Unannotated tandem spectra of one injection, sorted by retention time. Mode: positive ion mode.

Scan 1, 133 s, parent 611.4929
mz,intensity
184.074,4
295.195,100
313.206,3
355.217,4
524.373,13
549.679,1
551.288,1
551.435,94
569.441,1

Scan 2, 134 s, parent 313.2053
mz,intensity
65.042,3
91.056,20
127.006,2
149.023,30
155.040,2
205.086,9
294.271,2
295.197,100
296.205,2

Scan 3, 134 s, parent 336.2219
mz,intensity
139.077,1
149.027,2
217.120,2
295.197,100
301.216,1
313.202,1
319.132,5
319.287,2
336.222,15

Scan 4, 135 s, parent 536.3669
mz,intensity
86.098,2
104.106,3
104.117,1
125.001,1
166.065,1
184.070,15
223.086,1
240.102,1
280.222,2
281.051,1
281.065,1
295.190,2
295.206,1
326.980,3
341.305,1
355.201,1
356.219,2
445.215,1
492.383,2
503.103,1
518.338,1
518.361,3
518.372,3
536.371,100

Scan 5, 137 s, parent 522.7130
mz,intensity
86.101,6
88.112,4
104.109,19
124.997,6
132.139,3
184.073,100
266.137,3
339.295,6
341.307,4
435.303,4
504.343,62

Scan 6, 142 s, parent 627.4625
mz,intensity
104.108,100
184.073,7
524.361,4
524.385,10
525.378,36
526.382,58
546.348,4
565.333,7
567.309,5
610.431,16

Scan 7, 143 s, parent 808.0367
mz,intensity
104.108,2
341.307,1
487.281,27
488.287,1
546.355,100
547.357,10
808.035,19

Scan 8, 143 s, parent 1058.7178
mz,intensity
104.108,1
184.073,1
487.279,1
506.364,1
524.373,6
538.387,1
546.353,3
797.042,1
966.600,1
1047.733,21
1048.745,3
1055.349,1
1058.723,100

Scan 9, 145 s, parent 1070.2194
mz,intensity
104.108,2
341.307,1
487.278,29
488.281,8
538.388,2
546.353,100
547.356,49
548.361,1
627.470,2
1067.291,4
1070.216,48

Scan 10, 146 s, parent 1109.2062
mz,intensity
104.107,4
487.278,9
488.294,1
546.357,56
547.353,6
627.476,2
628.488,1
901.484,1
982.577,1
1004.538,1
1004.574,1
1048.618,1
1048.649,1
1048.699,1
1049.173,1
1050.722,1
1069.677,1
1069.705,1
1069.738,5
1070.677,1
1070.733,3
1071.698,1
1077.682,1
1078.204,14
1078.685,1
1078.715,1
1078.762,1
1079.210,4
1109.200,100

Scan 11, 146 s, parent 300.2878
mz,intensity
55.057,4
69.076,10
71.087,11
81.069,6
83.087,14
85.101,2
88.115,8
88.932,3
89.062,6
93.072,7
96.952,5
97.065,7
97.099,3
107.087,13
109.104,6
121.104,10
121.109,6
130.949,6
139.107,4
139.117,6
143.107,11
163.153,12
167.064,5
167.139,9
171.135,6
179.179,12
185.151,18
187.002,2
199.175,5
229.130,3
244.063,6
247.243,33
265.218,3
265.253,43
283.176,35
283.267,100

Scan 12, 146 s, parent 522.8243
mz,intensity
104.110,19
162.951,4
184.073,100
192.955,13
341.296,18
459.217,41
460.215,20
506.370,43
507.353,14
522.824,82

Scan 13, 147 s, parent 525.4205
mz,intensity
60.083,2
86.098,5
87.101,1
104.108,25
105.111,8
125.001,10
166.064,3
184.074,100
185.077,38
258.111,4
259.115,2
341.308,3
342.310,9
448.293,5
507.366,80
523.704,6

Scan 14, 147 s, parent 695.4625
mz,intensity
104.106,9
162.950,1
184.074,12
203.008,6
206.058,3
262.085,5
279.078,2
360.651,4
398.010,3
447.221,2
487.288,2
506.291,9
524.385,4
546.354,6
554.333,100
554.837,27
561.168,2
562.311,6
580.540,13
605.184,4
608.391,4
635.206,9
664.275,10
695.461,46

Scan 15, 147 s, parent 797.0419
mz,intensity
104.109,5
184.074,7
487.283,21
506.361,8
524.372,75
525.373,7
535.354,1
538.382,1
546.353,100
547.355,9
627.476,2
797.039,44

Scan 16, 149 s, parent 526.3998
mz,intensity
86.097,5
104.108,24
105.111,8
125.001,7
184.074,100
185.077,43
186.078,31
343.313,6
508.368,74
524.704,5

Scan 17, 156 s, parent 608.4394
mz,intensity
86.098,1
88.111,1
100.113,1
104.104,3
104.110,2
123.041,1
125.000,2
162.945,1
166.061,1
184.072,49
240.099,3
282.071,1
461.265,2
467.344,2
485.229,1
487.261,5
492.278,2
532.368,13
546.275,2
548.248,2
548.295,7
548.371,3
550.344,2
550.388,100
591.386,2
606.445,2

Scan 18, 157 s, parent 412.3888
mz,intensity
59.063,38
83.089,2
88.114,12
89.118,1
95.095,1
100.113,20
102.130,1
121.102,1
123.117,2
129.102,1
133.108,1
137.095,1
137.133,1
155.111,2
165.161,1
199.145,1
224.127,1
319.273,1
325.282,5
327.198,1
335.293,1
335.303,1
337.299,1
352.221,1
353.275,1
354.184,1
359.335,2
371.187,1
377.338,6
394.272,1
395.213,1
395.279,1
395.324,1
395.345,5
395.366,4
412.390,100

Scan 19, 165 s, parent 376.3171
mz,intensity
55.058,2
57.072,1
69.071,3
85.097,1
88.114,6
97.064,1
99.052,1
109.062,2
115.079,1
123.087,2
123.114,1
149.131,2
157.088,4
230.924,2
254.000,1
256.962,17
259.170,3
267.271,2
293.152,6
315.999,6
335.261,1
341.303,17
359.306,13
359.330,1
376.320,100

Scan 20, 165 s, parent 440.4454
mz,intensity
88.072,3
88.113,100
100.110,1
102.126,5
102.135,5
338.147,4
361.012,7
380.278,5
380.297,14
384.249,25
405.384,5
422.371,7
423.301,5
423.351,5
423.380,12
440.443,76

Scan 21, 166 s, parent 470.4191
mz,intensity
59.064,3
88.114,45
100.112,18
102.127,1
102.133,3
114.098,5
119.082,2
145.983,6
179.109,5
284.176,7
309.199,4
334.172,19
336.184,100
369.151,2
392.196,20
410.228,44
410.255,8
410.315,12
417.368,7
417.411,2
425.236,7
435.373,4
453.271,10
453.372,43
453.402,7
470.422,48

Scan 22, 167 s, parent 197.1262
mz,intensity
71.945,6
113.033,78
113.068,7
113.950,36
155.081,51
155.969,17
155.982,34
197.123,100

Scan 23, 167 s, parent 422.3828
mz,intensity
57.074,2
57.087,1
85.102,1
88.111,2
89.061,15
102.128,2
113.133,1
133.083,7
133.097,2
143.162,6
149.020,4
151.097,21
195.124,1
251.044,2
302.038,2
319.284,100
319.321,2
327.026,3
327.046,1
339.200,3
364.326,3
387.210,1
405.355,43
422.382,46

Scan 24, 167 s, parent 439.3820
mz,intensity
89.113,6
175.046,8
313.987,32
338.096,33
338.206,100
360.010,80
379.225,35
379.262,24
422.352,25
422.378,50

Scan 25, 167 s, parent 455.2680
mz,intensity
88.123,3
321.210,100
335.226,7
395.252,28
455.272,55

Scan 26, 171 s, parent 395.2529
mz,intensity
59.064,2
88.113,2
89.121,1
100.112,1
102.132,2
157.081,1
183.053,2
209.128,2
211.114,2
228.917,2
253.146,1
273.128,1
274.940,1
294.185,5
308.192,1
316.853,1
321.209,22
334.849,1
335.215,2
335.228,1
335.243,2
335.279,1
376.870,1
378.331,5
378.378,3
395.255,100

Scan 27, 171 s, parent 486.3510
mz,intensity
83.086,3
88.114,100
89.119,4
100.111,15
101.108,4
111.113,2
217.961,2
260.004,10
260.953,3
321.212,8
399.250,3
405.367,13
433.209,6
451.380,7
469.349,7
469.365,3

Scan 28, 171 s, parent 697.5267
mz,intensity
59.067,2
102.129,11
173.134,2
203.010,1
309.290,1
310.285,1
353.267,1
379.277,5
558.208,2
577.364,3
635.295,3
636.359,5
637.359,25
661.309,3
661.329,2
665.442,3
679.454,13
680.512,1
697.524,100

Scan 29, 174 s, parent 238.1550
mz,intensity
84.084,32
88.114,76
95.036,10
98.974,5
112.052,34
154.063,7
155.123,7
193.152,15
196.109,52
196.142,30
196.161,30
221.159,63
238.154,100

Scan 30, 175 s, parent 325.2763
mz,intensity
57.072,5
88.116,100
177.155,9
208.166,19
224.110,20

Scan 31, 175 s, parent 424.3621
mz,intensity
88.114,5
89.065,10
96.999,5
100.109,2
100.118,4
151.092,2
177.115,7
237.133,5
237.148,36
239.150,50
256.963,6
266.154,32
281.135,9
323.230,100
325.290,16
364.238,3
364.251,7
407.352,40
422.267,7

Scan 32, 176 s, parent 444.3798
mz,intensity
59.062,31
59.092,2
88.113,2
119.084,1
121.070,1
147.079,1
209.119,2
310.201,3
310.219,4
315.182,3
315.198,3
324.236,12
383.252,3
385.262,2
427.301,15
427.336,2
444.381,100

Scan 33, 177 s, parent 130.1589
mz,intensity
67.058,2
74.098,2
88.040,2
88.083,2
88.114,17
130.159,100

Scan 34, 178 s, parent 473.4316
mz,intensity
88.078,4
88.113,98
413.264,6
473.431,100

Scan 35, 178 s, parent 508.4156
mz,intensity
73.043,6
86.093,6
88.113,28
119.080,8
124.997,18
184.072,100
315.196,8
328.218,18
388.250,9
407.266,9
420.346,19
490.152,20
491.284,10
491.304,31
491.420,15

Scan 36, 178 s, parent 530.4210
mz,intensity
88.114,25
100.108,1
100.120,1
102.139,1
109.103,1
132.146,3
133.100,1
323.229,1
376.207,1
409.224,1
410.232,1
426.222,1
427.276,1
468.219,3
468.254,2
470.284,4
471.302,12
495.382,1
530.418,100

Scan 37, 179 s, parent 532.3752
mz,intensity
88.111,2
100.116,1
104.108,1
146.980,3
309.224,2
329.209,1
367.281,3
367.311,3
444.255,2
445.283,18
472.104,2
472.238,3
472.282,9
473.251,7
473.264,4
473.295,22
488.254,2
497.380,3
515.361,10
532.382,100

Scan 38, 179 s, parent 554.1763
mz,intensity
73.047,2
147.060,1
207.031,14
223.064,25
265.022,1
266.999,22
281.049,23
297.084,5
341.016,4
355.071,63
371.103,100
445.128,2
519.130,3
519.149,4
537.128,1
537.156,6
554.169,22

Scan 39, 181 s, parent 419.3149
mz,intensity
59.062,6
88.112,8
88.116,18
88.120,23
123.039,14
149.023,100
177.106,27
197.071,11
271.122,13
309.208,72
309.228,7
359.006,39
383.246,16

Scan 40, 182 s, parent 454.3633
mz,intensity
69.044,2
88.114,7
100.113,1
102.128,2
189.019,2
313.289,2
323.231,3
372.987,8
385.219,2
394.136,8
394.179,2
413.267,100
436.354,4
437.318,4
437.346,1
437.363,5
454.361,24

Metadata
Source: Mus musculus
Sample: health: control; enos background: +/+; material: plasma; genotype: db/m
Data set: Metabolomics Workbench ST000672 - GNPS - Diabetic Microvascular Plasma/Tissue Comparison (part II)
